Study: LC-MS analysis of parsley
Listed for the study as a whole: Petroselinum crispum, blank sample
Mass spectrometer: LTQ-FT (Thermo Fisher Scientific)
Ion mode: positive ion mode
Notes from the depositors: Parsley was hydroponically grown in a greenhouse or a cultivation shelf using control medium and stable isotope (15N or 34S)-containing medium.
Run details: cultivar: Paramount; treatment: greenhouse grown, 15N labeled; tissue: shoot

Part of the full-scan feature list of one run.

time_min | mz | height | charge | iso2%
35.38 | 388.218 | 3.4e4 | 1 | -
35.38 | 698.250 | 2.9e4 | 1 | -
35.38 | 485.259 | 2.8e4 | 1 | -
35.42 | 567.224 | 2.5e4 | 1 | -
35.45 | 357.160 | 5.6e4 | 1 | -
35.49 | 527.210 | 5.8e4 | 1 | 8
35.49 | 342.175 | 3.5e4 | - | -
35.55 | 618.203 | 4.1e4 | 1 | -
35.55 | 246.123 | 3.3e4 | 2 | -
35.55 | 534.312 | 2.6e4 | 1 | -
35.55 | 531.207 | 2.4e4 | 1 | -
35.58 | 439.199 | 2.5e4 | 1 | -
35.61 | 497.202 | 1.1e5 | 1 | 5
35.61 | 406.244 | 1.1e5 | 1 | -
35.61 | 246.123 | 5.2e4 | - | -
35.61 | 492.237 | 4.1e4 | - | -
35.65 | 353.196 | 7.5e4 | 1 | -
35.65 | 642.260 | 3.9e4 | 1 | -
35.65 | 164.085 | 3.5e4 | - | -
35.65 | 439.199 | 3.0e4 | - | -
35.65 | 493.242 | 2.6e4 | - | -
35.68 | 265.092 | 3.6e4 | 1 | -
35.68 | 736.230 | 2.8e4 | 1 | -
35.68 | 666.318 | 2.5e4 | 1 | -
35.71 | 649.291 | 5.8e4 | 1 | -
35.71 | 325.149 | 5.1e4 | 1 | -
35.71 | 624.344 | 2.5e4 | 1 | -
35.75 | 443.171 | 2.8e4 | 1 | -
35.78 | 581.624 | 2.4e4 | - | -
35.85 | 436.145 | 5.0e4 | 1 | -
35.85 | 454.228 | 4.0e4 | 1 | -
35.85 | 536.197 | 3.1e4 | 1 | -
35.92 | 485.259 | 3.2e4 | 1 | -
35.96 | 580.187 | 4.3e4 | 1 | -
35.99 | 444.207 | 7.3e4 | 1 | -
35.99 | 558.239 | 3.3e4 | 1 | -
35.99 | 382.171 | 2.6e4 | - | -
35.99 | 300.202 | 2.4e4 | - | -
36.03 | 467.155 | 4.0e4 | 1 | -
36.13 | 443.140 | 7.0e4 | 1 | 4
